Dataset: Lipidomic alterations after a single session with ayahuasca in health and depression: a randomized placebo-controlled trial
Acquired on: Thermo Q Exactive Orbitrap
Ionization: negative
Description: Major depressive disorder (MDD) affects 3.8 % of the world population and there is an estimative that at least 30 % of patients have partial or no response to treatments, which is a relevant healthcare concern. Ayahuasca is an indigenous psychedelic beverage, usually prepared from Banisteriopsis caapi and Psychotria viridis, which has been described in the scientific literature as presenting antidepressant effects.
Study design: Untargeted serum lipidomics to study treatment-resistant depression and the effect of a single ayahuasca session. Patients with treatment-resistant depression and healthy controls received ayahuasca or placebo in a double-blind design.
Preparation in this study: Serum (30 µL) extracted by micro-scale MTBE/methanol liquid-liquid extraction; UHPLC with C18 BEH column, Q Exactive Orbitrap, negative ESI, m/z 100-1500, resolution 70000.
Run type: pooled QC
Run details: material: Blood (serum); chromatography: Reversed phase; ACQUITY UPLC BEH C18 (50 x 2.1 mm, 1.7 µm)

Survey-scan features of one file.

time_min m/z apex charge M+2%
0.08 117.0194 8.7e4 - -
0.09 486.1361 8.1e4 - -
0.09 132.9543 6.9e4 - -
0.11 275.1137 6.7e4 - -
0.11 429.2131 6.2e4 - -
0.12 563.1105 1.4e5 - -
0.12 268.9462 1.1e5 - -
0.12 214.9139 8.4e4 - -
0.12 203.0194 8.4e4 - -
0.12 149.0607 6.9e4 - -
0.13 330.8417 9.2e4 3 -
0.13 500.1516 9.1e4 - -
0.13 315.1810 6.6e4 - -
0.14 194.9275 3.6e5 - -
0.14 182.9968 1.0e5 - -
0.14 272.9220 9.4e4 - -
0.14 549.0952 8.6e4 - -
0.15 340.9306 2.8e5 - -
0.15 163.0248 1.9e5 - -
0.15 418.9076 1.6e5 - -
0.15 262.9531 1.2e5 - -
0.15 504.8571 8.7e4 - -
0.15 118.0410 8.3e4 - -
0.15 389.1817 7.7e4 - -
0.15 210.9232 7.5e4 - -
0.15 261.1344 7.2e4 - -
0.17 172.9644 9.6e4 - -
0.17 217.0349 9.2e4 - -
0.18 216.9094 2.4e5 - -
0.18 191.0197 2.1e5 - -
0.18 334.8636 1.2e5 - -
0.19 125.9001 2.0e5 - -
0.19 163.0400 7.1e4 - -
0.19 403.1969 6.9e4 - -
0.20 154.9188 7.2e4 - -
0.20 410.8352 6.8e4 - -
0.21 214.8328 2.0e5 - -
0.21 286.8987 1.3e5 - -
0.21 412.8404 1.3e5 - -
0.21 221.8005 1.1e5 - -
0.21 127.8973 1.0e5 - -
0.21 209.0142 1.0e5 - -
0.23 225.7960 8.1e4 - -
0.23 301.1656 7.7e4 - -
0.23 139.0230 7.4e4 - -
0.24 172.9499 1.1e5 - -
0.24 552.7661 8.7e4 - -
0.24 311.2955 8.7e4 - -
0.24 532.8882 7.5e4 - -
0.24 223.0283 7.4e4 - -
0.24 353.8565 7.4e4 - -
0.24 122.0248 6.5e4 - -
0.25 377.0034 9.6e4 - -
0.26 212.8347 1.1e5 - -
0.26 199.0527 9.3e4 - -
0.26 183.0048 8.1e4 - -
0.27 502.8334 1.7e5 - -
0.27 286.9253 1.4e5 - -
0.27 195.9058 1.0e5 - -
0.27 111.0200 7.8e4 - -
0.27 272.8953 7.4e4 - -
0.27 259.1550 6.2e4 - -
0.29 286.9286 1.5e5 - -
0.29 450.8433 1.4e5 - -
0.29 415.8707 1.1e5 - -
0.29 147.9465 9.2e4 - -
0.29 632.7715 8.6e4 - -
0.29 580.8107 8.3e4 - -
0.29 167.0713 8.0e4 - -
0.29 387.2026 7.9e4 - -
0.29 415.2331 7.7e4 - -
0.30 492.7977 7.6e4 - -
0.30 197.0438 7.1e4 - -
0.31 335.8960 3.5e5 - -
0.31 522.8407 2.4e5 - -
0.31 445.8629 2.2e5 - -
0.31 435.8608 1.5e5 - -
0.31 232.9126 1.2e5 - -
0.31 357.1917 9.0e4 - -
0.31 353.9485 7.4e4 - -
0.31 153.0557 6.9e4 - -
0.32 490.8015 1.3e5 - -
0.32 172.9510 9.8e4 - -
0.32 136.8916 8.7e4 - -
0.32 215.1652 7.4e4 - -
0.33 125.9000 1.6e5 - -
0.33 521.8433 1.4e5 - -
0.33 271.8980 1.3e5 - -
0.33 388.8792 8.5e4 - -
0.33 169.1234 6.5e4 - -
0.35 360.9484 1.3e5 - -
0.35 214.9139 1.2e5 - -
0.35 350.8726 1.1e5 - -
0.35 503.8330 8.2e4 - -
0.35 250.9353 7.7e4 - -
0.36 413.8734 1.6e5 - -
0.36 337.8932 1.5e5 - -
0.36 159.0298 8.6e4 - -
0.36 213.0769 7.8e4 - -
0.37 426.8526 3.4e5 1 -
0.37 598.8208 1.3e5 - -
0.37 574.8029 7.9e4 - -
0.37 213.1132 7.2e4 - -
0.38 378.9404 8.9e4 - -
0.38 169.0506 7.4e4 - -
0.38 402.9951 7.1e4 - -
0.38 301.1294 7.0e4 - -
0.38 197.0818 6.7e4 - -
0.38 364.9311 6.5e4 - -
0.39 414.8709 4.2e5 - -
0.39 406.9361 2.9e5 - -
0.39 358.9516 2.5e5 - -
0.39 572.8053 2.2e5 - -
0.39 329.9585 1.5e5 - -
0.39 551.7685 1.4e5 - -
0.39 310.9565 7.0e4 - -
0.39 240.0590 6.9e4 - -
0.41 347.8782 4.1e5 - -
0.41 490.8512 2.4e5 - -
0.41 272.8835 2.1e5 1 -
0.41 510.8098 2.0e5 - -
0.41 125.9000 1.9e5 - -
0.41 408.9330 1.5e5 - -
0.41 568.8284 1.0e5 - -
0.41 504.8305 1.0e5 - -
0.41 210.9393 9.0e4 - -
0.41 689.7123 7.7e4 - -
0.41 305.1605 6.6e4 - -
0.41 123.0564 6.5e4 - -
0.42 509.8123 2.9e5 - -
0.42 394.8633 1.1e5 - -
0.42 610.7896 1.1e5 - -
0.42 298.9660 9.0e4 - -
0.42 296.9198 7.5e4 - -
0.42 513.8383 6.8e4 - -
0.42 389.1817 6.5e4 - -
0.43 492.8486 1.6e5 - -
0.43 471.8825 1.4e5 - -
0.43 315.9352 1.1e5 - -
0.43 470.8277 1.0e5 - -
0.43 251.1484 8.0e4 - -
0.44 393.9041 3.6e5 1 -
0.44 628.7464 2.7e5 1 -
0.44 547.8629 2.0e5 1 -
0.44 276.9684 7.8e4 - -
0.44 768.6878 7.7e4 - -
0.44 403.1969 7.2e4 - -
0.45 236.9531 2.8e5 1 -
0.45 376.8916 1.3e5 - -
0.45 172.9656 1.2e5 - -
0.45 766.6901 1.1e5 - -
0.45 343.1760 8.2e4 - -
0.45 175.9542 7.5e4 - -
0.45 331.1763 7.1e4 - -
0.45 407.9358 6.3e4 - -
0.45 153.0922 6.2e4 - -
0.47 376.9441 1.9e5 - -
0.47 316.8859 8.3e4 - -
0.48 237.9502 2.2e5 - -
0.48 282.9481 6.9e4 - -
0.49 494.8282 1.7e5 - -
0.49 519.2400 1.5e5 - -
0.49 382.0294 9.5e4 - -
0.49 413.8239 8.5e4 - -
0.49 139.0231 6.3e4 - -
0.50 630.7437 1.1e5 - -
0.52 125.9002 1.4e5 - -
0.52 688.7126 1.3e5 - -
0.52 230.9347 1.3e5 - -
0.53 451.8750 2.2e5 - -
0.53 436.8583 1.1e5 - -
0.53 690.7102 8.9e4 - -
0.53 259.0822 7.0e4 - -
0.54 512.8383 1.8e5 - -
0.54 550.8598 9.8e4 - -
0.55 188.8975 2.1e5 - -
0.55 433.9552 1.4e5 1 -
0.55 356.9767 1.3e5 - -
0.55 529.8517 1.1e5 - -
0.55 431.2282 8.0e4 - -
0.55 625.8398 7.3e4 - -
0.56 278.0006 3.2e5 - -
0.56 190.8945 1.4e5 - -
0.56 489.2479 8.0e4 - -
0.56 197.1183 6.4e4 - -
0.57 214.9685 1.0e5 - -
0.57 357.9747 7.3e4 - -
0.59 375.8938 2.0e5 - -
0.59 385.9705 1.7e5 1 -
0.59 381.0326 1.5e5 - -
0.59 452.8730 1.2e5 - -
0.59 458.0101 1.1e5 - -
0.59 218.9633 9.3e4 - -
0.60 172.9505 9.9e4 - -
0.60 573.8049 8.4e4 - -
0.61 452.0722 9.6e4 - -
0.62 307.9931 2.9e5 - -
0.62 392.8509 8.5e4 - -
0.64 141.0112 1.7e5 - -
0.65 130.9922 2.3e5 - -
